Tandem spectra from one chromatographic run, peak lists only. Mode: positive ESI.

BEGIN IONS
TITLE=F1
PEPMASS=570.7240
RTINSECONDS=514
80.949 12
101.094 9
117.091 10
119.958 9
132.988 8
138.120 12
184.893 17
190.903 14
226.937 10
232.122 11
244.163 11
251.953 9
283.263 12
291.184 12
320.860 11
325.217 12
353.858 14
431.869 12
555.878 9
568.471 9
568.568 17
570.720 100
END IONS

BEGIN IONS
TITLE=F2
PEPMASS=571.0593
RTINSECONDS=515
87.044 7
117.091 8
132.984 7
162.901 6
184.887 27
185.893 8
190.902 10
245.169 7
254.850 8
275.116 10
276.818 7
286.815 7
311.300 8
331.084 7
344.768 7
378.835 8
380.772 6
404.481 10
415.908 11
536.337 6
569.294 9
571.052 100
END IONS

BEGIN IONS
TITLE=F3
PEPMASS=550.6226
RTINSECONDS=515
128.952 2
146.116 3
175.135 4
190.900 2
233.170 2
280.260 2
286.814 2
298.275 2
298.345 13
298.931 2
307.826 2
351.239 2
364.879 2
381.950 2
399.161 2
485.724 3
505.077 2
529.490 4
531.023 2
548.301 2
548.519 2
550.628 100
END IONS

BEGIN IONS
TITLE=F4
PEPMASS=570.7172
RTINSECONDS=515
81.030 8
82.034 4
121.088 4
143.012 4
147.002 4
161.035 4
184.889 5
186.129 6
200.952 4
206.878 4
232.069 4
232.120 4
244.165 6
329.798 4
410.774 4
429.274 4
489.711 4
531.799 4
552.040 5
553.329 5
568.885 4
570.718 100
END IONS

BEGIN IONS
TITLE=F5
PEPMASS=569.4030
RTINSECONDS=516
115.075 46
117.090 87
200.956 69
213.110 46
215.145 59
229.038 46
247.826 67
248.167 70
269.089 44
273.189 100
285.245 65
342.806 56
346.791 46
352.810 44
389.248 43
431.121 48
443.448 54
500.457 69
529.771 50
533.354 50
566.561 63
567.866 50
END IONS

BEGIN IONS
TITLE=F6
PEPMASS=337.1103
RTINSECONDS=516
83.082 31
93.069 30
97.054 34
123.111 52
158.093 34
158.960 33
169.031 100
177.160 46
181.166 37
198.184 42
200.955 51
292.880 28
296.294 36
303.302 28
307.174 46
335.184 73
335.215 69
END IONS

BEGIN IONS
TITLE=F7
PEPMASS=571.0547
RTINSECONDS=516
81.033 4
117.087 4
135.000 3
175.133 9
200.958 4
205.075 3
213.161 3
215.141 4
296.991 3
300.293 3
302.198 3
337.082 3
342.797 3
402.749 3
429.791 4
482.802 3
538.201 3
554.365 3
558.311 3
568.564 5
569.438 3
571.054 100
END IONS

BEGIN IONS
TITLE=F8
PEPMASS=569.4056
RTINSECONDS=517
77.058 59
80.947 100
90.976 63
117.089 82
128.952 67
131.034 67
147.123 86
184.888 88
203.039 84
215.150 53
232.873 55
282.298 61
310.319 84
332.905 59
342.220 75
342.775 67
362.920 63
364.889 65
427.020 57
477.980 61
520.653 84
524.789 57
END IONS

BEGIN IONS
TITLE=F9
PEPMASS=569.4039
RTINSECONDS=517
81.030 44
90.975 29
117.091 46
147.011 24
175.135 29
186.123 66
215.146 100
244.165 45
255.163 25
258.188 32
282.281 25
284.816 23
291.225 26
302.712 34
310.297 23
331.235 34
352.796 23
409.776 25
553.435 21
566.578 29
567.584 23
569.408 26
END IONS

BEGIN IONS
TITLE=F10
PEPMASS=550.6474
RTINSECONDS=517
80.942 32
87.047 43
108.086 48
146.123 52
175.134 65
184.889 55
190.895 24
204.163 38
233.173 38
234.026 26
244.160 29
279.177 32
284.813 44
286.825 29
298.349 100
329.189 27
380.235 29
387.010 27
389.260 26
391.861 24
468.979 30
548.629 38
END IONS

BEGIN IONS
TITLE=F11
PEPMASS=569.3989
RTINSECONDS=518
81.032 100
117.078 38
157.103 69
179.109 26
186.121 88
215.114 26
230.944 27
247.092 26
273.190 40
313.192 30
342.763 40
352.797 29
353.805 31
368.798 27
379.239 42
380.198 28
432.878 35
438.291 28
526.719 31
528.005 27
545.351 32
566.565 36
END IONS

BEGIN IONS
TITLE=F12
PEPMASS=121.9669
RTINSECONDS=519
98.938 32
121.968 100
END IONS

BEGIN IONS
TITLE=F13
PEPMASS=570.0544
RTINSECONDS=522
90.979 72
153.132 81
174.075 64
186.105 66
204.875 81
216.928 60
226.953 70
244.148 96
267.173 55
282.817 60
283.284 66
313.330 64
317.214 55
331.732 64
371.783 74
447.726 60
476.307 77
541.686 62
553.539 87
563.379 55
567.594 100
567.865 66
END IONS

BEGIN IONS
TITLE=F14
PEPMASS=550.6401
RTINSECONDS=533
108.090 13
218.920 13
226.949 17
238.952 15
278.214 17
289.085 19
296.263 13
298.346 100
299.347 26
300.811 15
337.872 15
342.778 15
346.934 14
415.951 13
428.922 13
449.714 16
472.309 13
481.268 12
497.293 13
503.041 13
524.901 15
534.507 16
END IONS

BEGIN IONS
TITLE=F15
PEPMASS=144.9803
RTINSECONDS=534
121.966 100
122.971 4
123.963 6
131.961 14
144.982 28
END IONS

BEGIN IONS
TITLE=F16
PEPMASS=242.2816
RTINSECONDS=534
83.086 6
90.975 5
115.962 4
134.061 5
163.152 4
183.094 5
184.892 11
225.113 6
242.283 100
END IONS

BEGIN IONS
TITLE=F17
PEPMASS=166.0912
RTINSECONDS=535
83.059 7
124.050 4
124.085 100
125.075 8
125.090 13
142.974 7
148.086 13
END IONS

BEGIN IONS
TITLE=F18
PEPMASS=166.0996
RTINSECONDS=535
84.044 7
107.060 7
109.073 5
124.086 92
125.074 6
125.090 10
145.050 6
148.089 16
149.073 5
150.069 4
151.011 3
166.097 100
END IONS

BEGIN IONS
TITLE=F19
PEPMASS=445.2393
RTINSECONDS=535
80.947 20
107.966 27
137.098 7
140.068 8
162.909 5
177.075 6
184.890 24
243.941 10
302.823 8
304.909 9
324.780 8
341.197 7
443.186 8
443.222 11
443.338 100
END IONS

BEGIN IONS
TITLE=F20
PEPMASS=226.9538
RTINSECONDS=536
90.976 100
91.982 6
117.980 5
119.059 8
136.992 7
140.999 10
143.955 6
158.942 14
158.966 28
161.975 13
179.989 14
207.171 9
END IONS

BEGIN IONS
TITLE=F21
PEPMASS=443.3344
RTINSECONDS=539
125.973 8
132.987 8
162.905 7
216.104 6
216.904 6
238.900 9
302.838 6
306.173 7
324.791 7
331.922 9
336.879 7
341.069 7
341.185 7
357.218 9
368.345 7
371.209 6
373.119 7
383.216 11
385.199 8
441.263 18
441.320 10
443.333 100
END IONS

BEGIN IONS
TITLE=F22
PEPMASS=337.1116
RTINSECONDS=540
83.086 28
153.125 17
167.045 17
169.032 100
184.823 19
220.013 17
239.106 26
267.116 20
268.998 17
291.184 22
335.140 19
335.176 40
END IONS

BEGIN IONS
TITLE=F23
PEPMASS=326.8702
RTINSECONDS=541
90.976 100
104.009 7
134.069 6
154.969 9
158.928 7
158.962 36
179.064 6
184.888 7
186.864 5
207.115 6
228.895 5
235.895 12
238.873 6
243.887 9
254.894 5
256.894 9
279.905 11
283.147 6
309.217 12
325.149 13
325.236 5
END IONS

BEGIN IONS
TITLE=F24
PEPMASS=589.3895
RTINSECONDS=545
80.948 3
108.093 4
158.968 3
182.900 4
184.891 5
200.954 6
218.920 6
218.948 4
264.281 3
310.313 4
342.792 4
352.793 6
352.899 6
408.769 3
456.838 5
525.643 3
546.803 4
587.398 3
587.491 12
587.549 100
587.619 6
587.678 3
END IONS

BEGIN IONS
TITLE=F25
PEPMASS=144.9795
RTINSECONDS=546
121.966 100
123.967 13
131.961 7
144.982 38
END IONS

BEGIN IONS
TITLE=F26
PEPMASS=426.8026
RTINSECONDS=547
90.975 100
117.978 7
121.098 7
137.057 7
165.088 8
183.062 11
184.890 19
185.880 9
190.909 8
226.948 21
242.844 8
258.887 12
284.814 10
304.823 8
320.889 8
349.168 9
351.091 7
375.156 7
381.167 11
408.392 9
409.389 14
425.249 7
END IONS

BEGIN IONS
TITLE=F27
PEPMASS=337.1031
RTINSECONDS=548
97.099 4
107.085 3
159.111 3
222.229 4
230.981 4
256.860 4
275.266 3
279.128 3
335.176 5
337.106 100
END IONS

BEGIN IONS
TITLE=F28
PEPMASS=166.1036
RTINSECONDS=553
84.044 3
107.062 5
110.068 4
124.088 100
125.082 9
125.103 5
126.102 3
148.086 5
END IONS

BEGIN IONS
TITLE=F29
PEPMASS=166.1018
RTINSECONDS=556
80.947 3
83.061 3
84.996 6
85.037 5
124.086 100
125.072 7
149.081 5
END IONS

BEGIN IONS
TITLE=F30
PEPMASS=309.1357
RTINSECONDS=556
82.944 93
133.980 36
138.913 39
184.877 100
197.085 52
214.010 75
241.041 48
242.070 50
249.066 41
266.986 52
267.184 61
270.276 48
291.258 55
292.149 36
307.091 39
307.111 77
307.155 64
END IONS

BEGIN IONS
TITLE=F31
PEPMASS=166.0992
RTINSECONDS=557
83.059 5
85.040 5
105.956 4
124.087 48
125.090 10
148.086 3
149.024 5
149.093 2
150.015 3
150.101 3
166.097 100
END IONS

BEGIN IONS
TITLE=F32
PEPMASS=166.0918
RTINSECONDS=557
84.064 4
107.080 2
123.085 3
124.035 4
124.087 100
124.119 4
125.085 15
148.089 2
149.085 3
END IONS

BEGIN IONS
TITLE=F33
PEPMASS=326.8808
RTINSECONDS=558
90.976 100
91.981 9
97.100 5
124.086 6
125.019 6
146.898 6
155.968 6
158.963 83
176.948 5
183.063 5
190.023 8
190.899 14
198.079 8
201.088 6
233.882 7
239.035 5
249.264 6
259.046 6
279.904 5
284.299 5
300.155 9
325.194 10
END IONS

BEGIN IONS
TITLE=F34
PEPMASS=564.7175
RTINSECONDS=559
90.975 19
158.965 52
184.893 14
219.209 16
226.952 76
265.253 22
276.034 14
282.281 47
283.263 15
299.306 19
310.310 39
311.303 19
312.299 19
327.335 17
352.799 32
422.072 11
453.851 11
561.336 18
561.490 100
562.364 15
562.485 69
564.720 81
END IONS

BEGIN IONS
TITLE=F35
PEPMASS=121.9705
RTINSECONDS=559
96.081 77
103.952 85
115.964 100
118.940 100
END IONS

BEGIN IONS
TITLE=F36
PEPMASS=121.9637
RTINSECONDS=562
107.069 7
121.964 100
END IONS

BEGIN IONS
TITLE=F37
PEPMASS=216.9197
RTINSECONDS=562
80.947 100
90.978 38
132.963 27
135.054 18
144.074 19
148.006 24
148.934 15
151.942 16
162.101 23
177.123 15
184.124 15
186.072 14
202.116 14
END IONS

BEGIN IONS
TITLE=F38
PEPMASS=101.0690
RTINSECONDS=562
83.088 6
101.069 100
END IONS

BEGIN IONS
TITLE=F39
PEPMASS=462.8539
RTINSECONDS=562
90.975 36
105.006 9
120.985 8
148.003 9
158.964 36
184.884 16
218.919 10
226.952 100
237.105 7
255.934 8
270.977 7
279.123 7
288.061 10
298.351 8
352.849 8
363.779 9
428.740 7
446.367 10
460.318 12
461.044 11
461.146 8
461.233 15
END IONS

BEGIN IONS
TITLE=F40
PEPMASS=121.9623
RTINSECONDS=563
121.067 8
121.965 100
122.074 6
122.097 29
END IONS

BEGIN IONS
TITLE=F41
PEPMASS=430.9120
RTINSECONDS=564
80.945 15
90.977 28
105.004 10
119.999 10
158.963 13
160.972 8
184.890 10
190.001 7
206.901 9
216.915 10
221.044 9
226.952 100
234.911 9
279.116 8
295.122 8
303.826 7
362.925 11
362.970 8
428.320 8
429.228 10
429.282 49
429.317 37
END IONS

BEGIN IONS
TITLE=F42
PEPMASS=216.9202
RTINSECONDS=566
80.947 100
82.943 15
90.975 73
148.000 19
158.078 26
189.074 16
200.107 21
215.125 51
END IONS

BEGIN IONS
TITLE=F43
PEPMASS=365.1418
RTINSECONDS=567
90.975 43
92.980 10
132.992 9
158.965 34
162.027 9
162.995 13
182.895 7
184.887 12
221.117 8
223.093 7
226.955 29
227.955 8
240.925 8
252.869 7
279.129 7
295.895 9
320.032 9
322.983 11
349.152 7
360.286 6
363.403 9
365.139 100
END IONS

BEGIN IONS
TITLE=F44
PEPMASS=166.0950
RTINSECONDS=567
85.038 3
85.073 2
107.058 4
108.959 2
124.043 3
124.087 78
125.072 5
126.093 3
133.040 2
149.090 4
166.097 100
END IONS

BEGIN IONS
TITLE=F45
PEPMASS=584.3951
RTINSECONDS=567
80.947 40
87.077 23
121.064 23
152.009 26
172.976 27
174.073 24
216.921 29
226.953 24
241.828 28
247.238 24
263.928 27
296.021 29
296.971 24
304.984 32
305.238 28
357.913 37
537.366 24
580.974 25
581.291 58
582.065 34
582.364 100
582.874 64
END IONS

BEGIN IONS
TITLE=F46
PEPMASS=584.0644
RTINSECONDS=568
85.104 11
90.974 9
129.965 12
157.120 12
170.965 8
177.109 11
235.964 11
263.957 17
283.265 8
294.975 9
304.150 9
309.116 8
311.295 8
331.108 11
423.306 11
481.141 8
518.126 8
567.892 9
581.254 11
581.296 23
582.375 44
584.066 100
END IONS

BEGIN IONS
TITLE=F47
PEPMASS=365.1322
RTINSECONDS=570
90.977 21
91.980 4
115.964 5
123.036 5
132.060 4
158.963 16
184.891 13
196.767 5
226.954 7
235.085 4
252.881 5
272.093 4
293.128 4
295.152 4
323.192 7
349.270 5
363.135 4
363.203 11
365.137 100
END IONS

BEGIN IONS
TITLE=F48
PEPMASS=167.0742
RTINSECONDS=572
84.084 8
106.065 8
123.080 10
124.086 100
125.078 31
126.050 7
126.079 8
139.087 8
148.089 7
149.099 6
151.008 13
END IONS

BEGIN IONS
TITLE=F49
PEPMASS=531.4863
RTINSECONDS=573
90.977 11
123.043 4
158.964 20
173.113 5
195.974 5
197.986 5
216.924 7
226.809 7
226.910 7
226.952 80
247.090 4
252.883 5
256.245 4
298.910 5
309.133 5
312.987 5
355.133 5
370.081 4
447.004 6
509.820 5
529.191 8
531.488 100
END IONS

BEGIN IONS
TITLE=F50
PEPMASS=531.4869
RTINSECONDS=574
90.974 5
104.011 2
158.897 2
158.961 4
191.019 2
191.898 2
192.904 3
209.920 2
211.154 2
226.950 31
292.983 2
318.142 2
397.003 2
404.932 2
420.787 2
446.946 2
463.241 2
473.748 2
489.827 2
529.325 3
529.370 4
531.484 100
END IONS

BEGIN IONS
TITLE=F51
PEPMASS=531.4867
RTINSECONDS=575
90.976 5
96.087 1
158.963 7
172.975 1
184.895 1
190.019 2
193.001 1
193.909 1
195.969 1
200.954 1
226.952 11
227.955 1
240.975 1
279.894 1
298.970 1
314.834 1
362.928 2
367.257 1
453.870 1
529.376 2
529.446 1
531.486 100
END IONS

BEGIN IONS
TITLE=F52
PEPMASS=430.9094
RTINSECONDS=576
90.974 29
140.070 5
158.966 26
159.953 5
169.040 6
170.033 5
182.888 8
213.119 8
226.904 5
226.951 100
241.070 7
261.169 8
269.832 5
285.133 5
297.282 6
361.116 5
362.096 6
362.920 13
363.203 6
428.293 5
428.342 6
429.279 15
END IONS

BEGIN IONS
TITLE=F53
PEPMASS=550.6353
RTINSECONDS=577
107.965 1
133.087 1
147.014 1
148.935 2
158.964 2
186.020 1
187.968 1
191.911 1
201.018 1
216.921 4
243.945 1
283.249 1
296.335 1
298.346 9
299.350 4
413.158 1
464.405 1
473.268 1
484.914 1
501.561 1
548.493 1
550.630 100
END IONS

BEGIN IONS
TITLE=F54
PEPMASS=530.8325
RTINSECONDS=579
83.085 6
90.977 27
147.015 6
151.973 4
158.961 29
190.019 4
226.950 100
227.939 4
229.010 4
233.014 5
237.946 4
256.965 4
258.999 4
267.139 8
295.897 7
315.952 4
328.872 4
352.796 5
361.143 4
386.976 4
396.891 5
413.018 4
END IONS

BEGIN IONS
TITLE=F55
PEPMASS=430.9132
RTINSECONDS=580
90.975 25
107.965 6
158.963 56
163.008 7
169.030 7
190.023 5
222.959 6
226.949 100
228.956 12
245.070 6
296.092 6
314.961 5
349.173 5
363.005 6
364.127 6
365.194 6
373.012 7
386.088 7
390.978 7
428.304 6
428.478 6
429.286 31
END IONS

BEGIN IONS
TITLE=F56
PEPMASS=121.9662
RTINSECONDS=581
121.965 100
122.072 16
122.096 53
END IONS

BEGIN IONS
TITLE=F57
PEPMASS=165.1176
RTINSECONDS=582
83.058 4
107.062 9
123.093 5
124.085 100
125.055 5
125.090 19
148.087 14
149.074 6
151.017 6
END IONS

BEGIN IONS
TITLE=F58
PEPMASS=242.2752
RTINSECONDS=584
85.100 30
90.976 23
107.967 100
158.967 30
172.984 40
173.083 33
176.067 37
201.113 38
201.997 32
203.116 32
209.770 67
END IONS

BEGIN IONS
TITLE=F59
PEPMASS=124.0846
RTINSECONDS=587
83.059 2
84.051 1
107.059 1
124.086 100
END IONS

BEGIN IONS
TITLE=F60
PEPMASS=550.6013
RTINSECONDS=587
90.973 24
148.011 12
148.928 12
186.998 14
212.003 13
215.061 23
216.916 21
244.028 13
245.112 14
247.023 13
248.992 18
298.350 100
338.946 15
339.163 13
355.988 13
366.008 14
432.392 18
445.994 15
480.966 16
482.998 18
547.361 16
548.603 22
END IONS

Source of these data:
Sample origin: Homo sapiens
MS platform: impact
Method: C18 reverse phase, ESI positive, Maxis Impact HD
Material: feces
Clinical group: healthy
Time: day 12
Extract: ethanol-water (9:1)
Title: Malawi Legume Study
